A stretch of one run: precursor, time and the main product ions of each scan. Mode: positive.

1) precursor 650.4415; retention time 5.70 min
DOMINANT [over 33%]: 184.0444
INTERMEDIATE [8 to 33%]: 195.0601
MINOR [up to 8%]: 86.0511 / 102.0187 / 104.9521 / 134.9627 / 185.0451 / 191.0378 / 196.0622 / 294.1423 / 295.0984 / 296.1121 / 297.0963 / 315.0863 / 323.1761 / 337.0921 / 337.1931 / 339.1334 / 377.2609 / 497.2664 / 527.2298 / 647.2556 / 647.3946 / 647.4289 / 648.1750 / 648.3192 / 648.3607

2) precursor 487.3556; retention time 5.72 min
DOMINANT [over 33%]: 487.3565
INTERMEDIATE [8 to 33%]: 160.0435
MINOR [up to 8%]: 134.9665 / 161.0492 / 177.0727 / 195.0580 / 305.1419 / 323.1816 / 467.3626 / 468.3407

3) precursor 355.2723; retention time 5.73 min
DOMINANT [over 33%]: 308.2518 / 355.2699
INTERMEDIATE [8 to 33%]: 72.0302 / 81.0231 / 90.0457 / 95.0400 / 307.2466 / 353.3115
MINOR [up to 8%]: 79.0047 / 83.0377 / 93.0260 / 99.0017 / 109.0579 / 119.0443 / 121.0635 / 124.0800 / 133.0645 / 135.0800 / 137.0974 / 149.0960 / 160.9841 / 163.0065 / 163.1144 / 165.1355 / 175.1168 / 189.1357 / 195.0585 / 245.2023 / 309.2564 / 338.3300

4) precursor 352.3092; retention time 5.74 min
DOMINANT [over 33%]: 72.0303 / 90.0451 / 307.2480 / 352.3101
INTERMEDIATE [8 to 33%]: 81.0216 / 95.0412 / 104.9492 / 109.0601 / 308.2523
MINOR [up to 8%]: 67.0020 / 69.0180 / 70.0147 / 73.0327 / 79.0042 / 91.0081 / 91.0466 / 93.0251 / 97.0199 / 99.0004 / 105.0290 / 107.0429 / 119.0455 / 121.0621 / 123.0782 / 133.0625 / 135.0816 / 137.0580 / 137.0959 / 147.0833 / 149.0987 / 186.9674 / 195.0602 / 237.1669 / 263.2183 / 309.2512 / 350.2717

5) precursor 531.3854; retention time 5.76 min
DOMINANT [over 33%]: 531.3849
INTERMEDIATE [8 to 33%]: 160.0448 / 176.0376
MINOR [up to 8%]: 104.9504 / 120.9462 / 136.0260 / 175.0554 / 176.9840 / 193.0708 / 195.0606 / 279.1555 / 337.1884 / 363.1671 / 511.3821 / 528.3063 / 529.2543 / 529.3085 / 529.3456

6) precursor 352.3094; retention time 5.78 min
DOMINANT [over 33%]: 72.0300 / 90.0460 / 307.2478 / 352.3098
INTERMEDIATE [8 to 33%]: 81.0218 / 95.0406 / 104.9498 / 109.0596 / 308.2516
MINOR [up to 8%]: 67.0020 / 70.0129 / 73.0341 / 83.0001 / 83.0371 / 91.0091 / 93.0243 / 105.0273 / 107.0437 / 119.0472 / 121.0614 / 123.0790 / 133.0655 / 135.0804 / 137.0611 / 137.0965 / 147.0818 / 149.1020 / 151.1139 / 161.0986 / 163.0090 / 175.1186 / 186.9664 / 203.1534 / 263.2201 / 309.2530 / 350.2698

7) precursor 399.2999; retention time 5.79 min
DOMINANT [over 33%]: 399.2996
INTERMEDIATE [8 to 33%]: 307.2462
MINOR [up to 8%]: 109.0609 / 128.9119 / 134.0100 / 195.0651

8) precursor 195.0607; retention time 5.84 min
DOMINANT [over 33%]: 138.0301
INTERMEDIATE [8 to 33%]: 110.0297 / 123.0040 / 195.0604
MINOR [up to 8%]: 68.9938 / 83.0126 / 108.9978 / 111.0141 / 111.0337 / 124.0066 / 139.0333

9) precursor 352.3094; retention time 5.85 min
DOMINANT [over 33%]: 90.0453 / 104.9501 / 307.2475 / 352.3084
INTERMEDIATE [8 to 33%]: 72.0302 / 95.0402 / 109.0595 / 186.9669 / 308.2525 / 350.2740
MINOR [up to 8%]: 79.0046 / 81.0215 / 88.0282 / 91.0505 / 93.0250 / 105.0274 / 107.0426 / 107.9233 / 121.0605 / 123.0783 / 135.0785 / 137.0947 / 147.0830 / 161.0977 / 163.0062

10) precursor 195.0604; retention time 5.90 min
DOMINANT [over 33%]: 138.0301
INTERMEDIATE [8 to 33%]: 110.0299 / 123.0036 / 195.0604
MINOR [up to 8%]: 68.9931 / 80.9965 / 83.0124 / 108.9980 / 111.0142 / 111.0316 / 139.0331

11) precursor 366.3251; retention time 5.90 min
DOMINANT [over 33%]: 307.2480
INTERMEDIATE [8 to 33%]: 109.0594 / 308.2502 / 366.3257
MINOR [up to 8%]: 67.0028 / 69.0183 / 79.0052 / 81.0218 / 83.0380 / 93.0248 / 95.0402 / 98.9996 / 107.0427 / 121.0605 / 123.0784 / 131.0482 / 133.0651 / 135.0816 / 137.0978 / 149.0983 / 151.1133 / 165.1324 / 195.1078 / 309.2524

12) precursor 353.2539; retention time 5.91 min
DOMINANT [over 33%]: 72.0302 / 104.9500 / 307.2475
INTERMEDIATE [8 to 33%]: 81.0224 / 90.0453 / 95.0407 / 163.0092 / 186.9669 / 195.0613 / 308.2533 / 353.2558
MINOR [up to 8%]: 79.0046 / 93.0287 / 107.9238 / 109.0596 / 123.0061 / 135.0838 / 147.0849 / 149.1028 / 279.1226

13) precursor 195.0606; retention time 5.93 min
DOMINANT [over 33%]: 138.0301
INTERMEDIATE [8 to 33%]: 110.0298 / 123.0036 / 139.0329 / 195.0603
MINOR [up to 8%]: 68.9939 / 83.0130 / 108.9973

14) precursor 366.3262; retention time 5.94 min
DOMINANT [over 33%]: 307.2477
INTERMEDIATE [8 to 33%]: 308.2507 / 366.3264
MINOR [up to 8%]: 67.0046 / 79.0050 / 81.0216 / 83.0376 / 86.0500 / 93.0250 / 95.0405 / 107.0455 / 109.0593 / 119.0454 / 121.0632 / 123.0414 / 123.0786 / 127.0388 / 131.0493 / 133.0630 / 135.0814 / 141.0576 / 147.0843 / 149.0975 / 151.1141 / 177.1340 / 296.2788 / 309.2574

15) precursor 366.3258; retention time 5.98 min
DOMINANT [over 33%]: 307.2483
INTERMEDIATE [8 to 33%]: 95.0414 / 308.2484 / 366.3258
MINOR [up to 8%]: 67.0017 / 69.0191 / 81.0220 / 91.0084 / 93.0249 / 97.0575 / 98.9997 / 105.0265 / 107.0438 / 109.0597 / 121.0617 / 123.0784 / 135.0807 / 137.0971 / 145.0631 / 149.0630 / 163.0081 / 223.1452 / 296.2777 / 309.2578 / 364.1365 / 364.2497

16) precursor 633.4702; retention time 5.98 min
DOMINANT [over 33%]: 633.4708
INTERMEDIATE [8 to 33%]: 304.2450 / 337.2211 / 353.2546
MINOR [up to 8%]: 195.0593 / 305.2469 / 319.2113 / 325.2002 / 335.2051 / 338.2272 / 353.1836 / 354.2555 / 355.2604 / 379.2685 / 503.3587 / 616.4507 / 630.3977 / 631.3958 / 631.4561

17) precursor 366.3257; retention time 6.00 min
DOMINANT [over 33%]: 307.2481
INTERMEDIATE [8 to 33%]: 81.0220 / 95.0406 / 308.2507 / 366.3259
MINOR [up to 8%]: 67.0010 / 79.0073 / 83.0352 / 86.0474 / 91.0071 / 93.0264 / 96.0471 / 97.0212 / 97.0559 / 107.0411 / 109.0601 / 121.0609 / 123.0789 / 133.0576 / 135.0771 / 137.0951 / 163.1177 / 189.1331 / 203.0514 / 282.2582 / 291.1003 / 297.2802 / 309.2564

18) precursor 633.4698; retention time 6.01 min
DOMINANT [over 33%]: 633.4698
INTERMEDIATE [8 to 33%]: 195.0603 / 337.2210 / 631.4014
MINOR [up to 8%]: 160.0422 / 184.8616 / 277.1287 / 304.2534 / 320.2016 / 325.2004 / 338.2260 / 353.2494 / 630.3842 / 630.4404 / 631.3126 / 631.4549

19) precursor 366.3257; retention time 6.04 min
DOMINANT [over 33%]: 307.2482
INTERMEDIATE [8 to 33%]: 308.2516 / 366.3267
MINOR [up to 8%]: 67.0032 / 81.0224 / 83.0378 / 93.0250 / 95.0404 / 102.0501 / 107.0437 / 109.0588 / 119.0455 / 120.9502 / 121.0589 / 123.0791 / 138.0995 / 149.0948 / 151.1148 / 177.1026 / 296.2749 / 309.2509 / 364.2718

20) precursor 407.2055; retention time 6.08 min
DOMINANT [over 33%]: 325.1964
INTERMEDIATE [8 to 33%]: 120.0405 / 195.0621 / 326.2034
MINOR [up to 8%]: 104.9499 / 405.2923 / 405.3399

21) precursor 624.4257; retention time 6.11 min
DOMINANT [over 33%]: 622.0294
INTERMEDIATE [8 to 33%]: 540.0027
MINOR [up to 8%]: 195.0619 / 218.0585 / 304.1567 / 322.1640 / 325.1960 / 326.2077 / 331.9417 / 350.1664 / 351.1687 / 368.1774 / 393.9596 / 413.9670 / 415.9606 / 455.9832 / 475.9883 / 477.9813 / 541.0044 / 558.0142

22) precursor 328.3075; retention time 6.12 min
DOMINANT [over 33%]: 283.2461
INTERMEDIATE [8 to 33%]: 72.0299 / 90.0448 / 284.2493 / 328.3079
MINOR [up to 8%]: 70.0127 / 73.0336 / 81.0221 / 85.0537 / 95.0429 / 104.9504 / 109.0603 / 184.8621 / 185.8601 / 285.2476 / 310.2983

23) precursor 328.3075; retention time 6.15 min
DOMINANT [over 33%]: 283.2462
INTERMEDIATE [8 to 33%]: 72.0310 / 90.0451 / 284.2495 / 328.3074
MINOR [up to 8%]: 73.0344 / 85.0536 / 91.0490 / 95.0399 / 109.0592 / 184.8593 / 285.2516

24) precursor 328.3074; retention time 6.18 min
DOMINANT [over 33%]: 283.2459
INTERMEDIATE [8 to 33%]: 72.0301 / 90.0458 / 284.2498 / 328.3080
MINOR [up to 8%]: 85.0545 / 95.0400 / 184.8605 / 285.2527

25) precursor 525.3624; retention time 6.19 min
DOMINANT [over 33%]: 525.3613
INTERMEDIATE [8 to 33%]: 195.0604 / 523.3428
MINOR [up to 8%]: 165.0601 / 184.8604 / 202.0576 / 301.2009 / 327.2101 / 359.2079 / 385.2290 / 411.2338 / 465.2454 / 465.3224 / 522.3090 / 522.3615 / 523.4041

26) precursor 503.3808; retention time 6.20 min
DOMINANT [over 33%]: 162.0234 / 174.0241
INTERMEDIATE [8 to 33%]: 146.0274 / 175.0265 / 191.0548 / 501.3162 / 501.3509
MINOR [up to 8%]: 123.0023 / 173.0393 / 186.8607 / 195.0617 / 196.0716 / 209.0926 / 301.1947 / 331.1752 / 485.3695 / 486.3714 / 501.2293

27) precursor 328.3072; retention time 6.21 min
DOMINANT [over 33%]: 283.2457
INTERMEDIATE [8 to 33%]: 72.0303 / 90.0450 / 284.2483 / 328.3080
MINOR [up to 8%]: 71.0339 / 95.0390 / 184.8597 / 285.2523

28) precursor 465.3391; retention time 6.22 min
DOMINANT [over 33%]: 465.3391
INTERMEDIATE [8 to 33%]: 160.0440 / 184.8616 / 301.1942 / 385.2229
MINOR [up to 8%]: 195.0624 / 327.2145 / 386.2244 / 450.3274 / 463.1682 / 463.2137 / 463.2744

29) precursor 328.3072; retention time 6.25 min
DOMINANT [over 33%]: 283.2459
INTERMEDIATE [8 to 33%]: 72.0301 / 90.0451 / 284.2492 / 328.3071
MINOR [up to 8%]: 71.0339 / 83.0367 / 95.0396 / 184.8605 / 285.2531

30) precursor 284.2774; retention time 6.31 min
DOMINANT [over 33%]: 284.2766
INTERMEDIATE [8 to 33%]: 88.0282 / 102.0492
MINOR [up to 8%]: 69.0177 / 107.0453 / 116.0686

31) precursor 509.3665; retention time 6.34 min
DOMINANT [over 33%]: 509.3684
INTERMEDIATE [8 to 33%]: 195.0606
MINOR [up to 8%]: 138.0271 / 160.0416 / 184.8604 / 196.0600 / 256.2415 / 283.2460 / 309.3027 / 327.2166 / 506.2981 / 507.2478 / 507.3408

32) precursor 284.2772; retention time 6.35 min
DOMINANT [over 33%]: 284.2783
MINOR [up to 8%]: 97.0215 / 102.0472

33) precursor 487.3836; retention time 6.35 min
DOMINANT [over 33%]: 175.0569 / 176.0409 / 193.0704
INTERMEDIATE [8 to 33%]: 177.0412 / 194.0759 / 487.3808
MINOR [up to 8%]: 121.0279 / 148.0059 / 148.0390 / 160.0437 / 174.0259 / 184.8596 / 195.0622 / 221.0530 / 238.0921 / 469.3761 / 470.3851 / 471.1836 / 485.2846

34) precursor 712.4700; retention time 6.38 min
DOMINANT [over 33%]: 712.4707
MINOR [up to 8%]: 144.0498 / 184.8606 / 186.9672 / 195.0611 / 238.1133 / 263.2221 / 276.1509 / 277.1633 / 301.1992 / 309.1510 / 346.7648 / 588.4413 / 629.3763 / 647.5008 / 655.3950 / 668.4819 / 669.4903 / 670.4231 / 671.4184 / 709.4495 / 710.4453 / 710.5128

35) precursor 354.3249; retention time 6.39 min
DOMINANT [over 33%]: 309.2641 / 310.2684
INTERMEDIATE [8 to 33%]: 72.0300 / 90.0459 / 109.0602 / 163.0072 / 195.0604 / 354.3239
MINOR [up to 8%]: 95.0419 / 104.9520 / 121.0606 / 194.0542 / 307.2498 / 352.3049

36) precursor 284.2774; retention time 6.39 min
DOMINANT [over 33%]: 284.2782
MINOR [up to 8%]: 69.0194 / 102.0502 / 116.0675 / 121.0644 / 226.2000 / 282.2727

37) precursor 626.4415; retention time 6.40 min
DOMINANT [over 33%]: 580.4356 / 581.4380 / 626.4418
INTERMEDIATE [8 to 33%]: 308.1857 / 623.0319
MINOR [up to 8%]: 123.0030 / 134.0211 / 136.0387 / 145.0642 / 160.0415 / 161.1020 / 184.8620 / 195.0588 / 204.0381 / 218.0541 / 256.0757 / 258.0944 / 266.1407 / 304.1523 / 306.1662 / 307.1732 / 309.1897 / 324.1890 / 326.1967 / 350.1649 / 352.1761 / 368.1712 / 370.1921 / 562.4212 / 563.4247 / 582.4382 / 583.4532 / 608.4276 / 623.3791 / 624.0348 / 624.3864

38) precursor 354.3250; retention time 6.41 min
DOMINANT [over 33%]: 309.2642
INTERMEDIATE [8 to 33%]: 72.0297 / 90.0460 / 195.0634 / 310.2670 / 354.3252
MINOR [up to 8%]: 73.0346 / 81.0222 / 98.0558 / 104.9499 / 121.0614 / 184.8598 / 186.9637 / 283.2491 / 352.3166

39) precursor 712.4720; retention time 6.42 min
DOMINANT [over 33%]: 712.4722
INTERMEDIATE [8 to 33%]: 670.4083
MINOR [up to 8%]: 184.0445 / 195.0596 / 327.2265 / 366.1762 / 394.2072 / 412.2024 / 440.2158 / 458.2337 / 588.4445 / 629.3785 / 630.3779 / 668.4788 / 669.4927 / 671.4133 / 672.4180 / 709.4169 / 709.4956 / 710.4537 / 710.4994

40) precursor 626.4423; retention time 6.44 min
DOMINANT [over 33%]: 580.4341 / 581.4363 / 626.4432
INTERMEDIATE [8 to 33%]: 623.0323 / 624.0305
MINOR [up to 8%]: 109.0586 / 137.0441 / 147.0836 / 160.0464 / 181.0529 / 184.8606 / 195.0603 / 204.0350 / 306.1689 / 307.1732 / 308.1202 / 308.1845 / 324.1808 / 326.2021 / 327.1997 / 346.7784 / 350.1563 / 352.1766 / 368.1765 / 370.1940 / 540.0007 / 541.0164 / 545.3751 / 559.0146 / 562.4214 / 563.4319 / 582.4406 / 608.4348 / 623.3971 / 623.4530 / 624.3988

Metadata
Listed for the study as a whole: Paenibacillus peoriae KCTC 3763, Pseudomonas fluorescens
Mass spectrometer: impact HD
Material: ground coffee culture extract
Extract: 50% methanol in water
Time: day 1
Title: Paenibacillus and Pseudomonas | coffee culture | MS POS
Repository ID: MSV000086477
